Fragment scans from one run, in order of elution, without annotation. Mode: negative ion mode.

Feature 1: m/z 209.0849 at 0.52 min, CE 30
50.8175/78 56.5443/89 92.6726/100 105.2554/96 126.6191/88 159.8187/93

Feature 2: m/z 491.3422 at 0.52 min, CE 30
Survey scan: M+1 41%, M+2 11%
189.0421/91 201.8596/94 234.2369/96 306.3490/100 351.1065/93

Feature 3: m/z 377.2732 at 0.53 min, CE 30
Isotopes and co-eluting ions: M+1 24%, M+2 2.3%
56.1795/84 56.4381/77 62.8419/74 70.8509/78 73.3377/89 75.8794/82 92.6756/84 95.8809/82 128.2453/85 147.1296/100 371.6443/89

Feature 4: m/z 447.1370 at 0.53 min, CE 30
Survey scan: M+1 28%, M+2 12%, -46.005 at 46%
98.1219/77 104.0678/82 110.1066/65 206.9712/75 401.4791/100

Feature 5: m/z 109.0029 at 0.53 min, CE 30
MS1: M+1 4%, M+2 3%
50.3551/80 50.4806/88 50.9323/85 64.4040/83 68.1387/100 78.3254/82 88.5756/93

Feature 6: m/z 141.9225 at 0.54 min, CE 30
97.0280/5 99.9244/100 100.9244/8 109.9327/8 141.9226/12

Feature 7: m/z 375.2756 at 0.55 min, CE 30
50.9050/41 82.9523/100 229.9506/50 260.1235/56 274.1996/49

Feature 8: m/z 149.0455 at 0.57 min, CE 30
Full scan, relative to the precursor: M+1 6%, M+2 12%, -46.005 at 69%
106.0396/2 121.0282/2 134.0221/10 149.0457/100

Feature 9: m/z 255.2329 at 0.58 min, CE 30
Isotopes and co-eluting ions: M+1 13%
78.9573/1 86.0999/1 120.1263/1 127.1359/1 205.8708/1 237.8685/2 255.2333/100

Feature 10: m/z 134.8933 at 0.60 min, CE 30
92.0239/19 92.0490/1 99.9243/1 107.0353/1 107.0487/1 134.8934/100

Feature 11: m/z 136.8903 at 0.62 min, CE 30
92.0490/5 93.0331/47 93.0440/7 94.0281/5 136.8905/100

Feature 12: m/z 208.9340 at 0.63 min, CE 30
70.9670/55 84.0445/58 92.9895/57 121.0283/72 124.0393/71 146.1128/64 172.9579/100 181.0718/90

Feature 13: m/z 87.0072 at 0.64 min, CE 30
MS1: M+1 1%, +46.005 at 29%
50.8768/3 59.0121/7 81.2942/3 87.0072/100

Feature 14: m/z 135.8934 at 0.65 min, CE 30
65.0126/5 92.0239/100 92.0490/20 93.0272/8 93.0330/63 94.0282/5 99.9244/9 108.0440/8 135.8935/100

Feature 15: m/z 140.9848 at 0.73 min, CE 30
58.0177/6 69.0328/10 70.0281/7 85.0278/8 95.0119/7 96.0072/29 96.0437/14 97.0276/12 98.0233/100 98.0593/10 99.9233/8 100.0386/15 114.0542/7

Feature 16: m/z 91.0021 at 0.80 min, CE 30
54.0169/100 65.0127/88

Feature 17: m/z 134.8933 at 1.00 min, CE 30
92.0239/35 107.0349/2 134.8935/100

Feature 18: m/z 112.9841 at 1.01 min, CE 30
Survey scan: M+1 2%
68.9942/100 69.0330/9 85.0279/8 112.9842/6

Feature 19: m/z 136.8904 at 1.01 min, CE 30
92.0491/5 93.0331/66 93.0440/8 94.0283/4 136.8905/100

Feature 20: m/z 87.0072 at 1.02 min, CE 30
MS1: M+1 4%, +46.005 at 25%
54.6280/2 58.5044/2 59.0121/6 59.3581/2 78.0508/2 87.0072/100

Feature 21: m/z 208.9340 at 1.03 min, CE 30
53.9242/80 57.6950/89 62.4651/94 62.7965/76 62.8661/80 66.3284/98 78.4025/88 89.0230/97 100.6138/92 103.2584/94 172.6127/100

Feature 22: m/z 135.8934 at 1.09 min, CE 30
92.0239/100 92.0490/13 93.0272/8 93.0329/46 99.9243/7 108.0437/5 135.8935/54

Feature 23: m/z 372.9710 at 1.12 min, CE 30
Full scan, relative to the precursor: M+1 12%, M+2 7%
111.0074/100 154.9979/9 155.0143/5 173.0083/5 196.8945/6 198.9541/9 216.9651/4

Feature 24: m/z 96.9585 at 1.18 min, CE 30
78.9574/1 79.9558/3 96.9585/100

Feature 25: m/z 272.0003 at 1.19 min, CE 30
78.9575/12 96.9681/100 194.0210/4

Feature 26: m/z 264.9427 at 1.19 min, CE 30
53.0843/5 69.9155/5 78.9574/63 88.9863/10 94.9792/87 96.9588/100 166.9744/62 174.9697/79 182.9064/5 192.9799/59 209.8901/6

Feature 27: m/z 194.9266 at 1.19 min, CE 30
96.9586/100

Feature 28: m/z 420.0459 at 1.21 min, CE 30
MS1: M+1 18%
96.9586/100 146.0444/5

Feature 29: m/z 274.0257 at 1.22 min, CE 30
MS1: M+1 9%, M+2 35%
71.0119/4 115.0023/38 158.0132/42 159.0095/100 274.0259/38

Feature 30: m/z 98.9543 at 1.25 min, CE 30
78.9575/19 79.9617/3 80.9617/46 81.9516/2 98.9542/100

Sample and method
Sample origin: Mus musculus
Mass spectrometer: Thermo Q Exactive Orbitrap
Sample: treatment: unilateral ischemia-reperfusion (UIR); material: kidney; method: negative mode; time: day 21 after surgery; strain: C57BL/6; fg-4592(10 mg/kg): 10
Project: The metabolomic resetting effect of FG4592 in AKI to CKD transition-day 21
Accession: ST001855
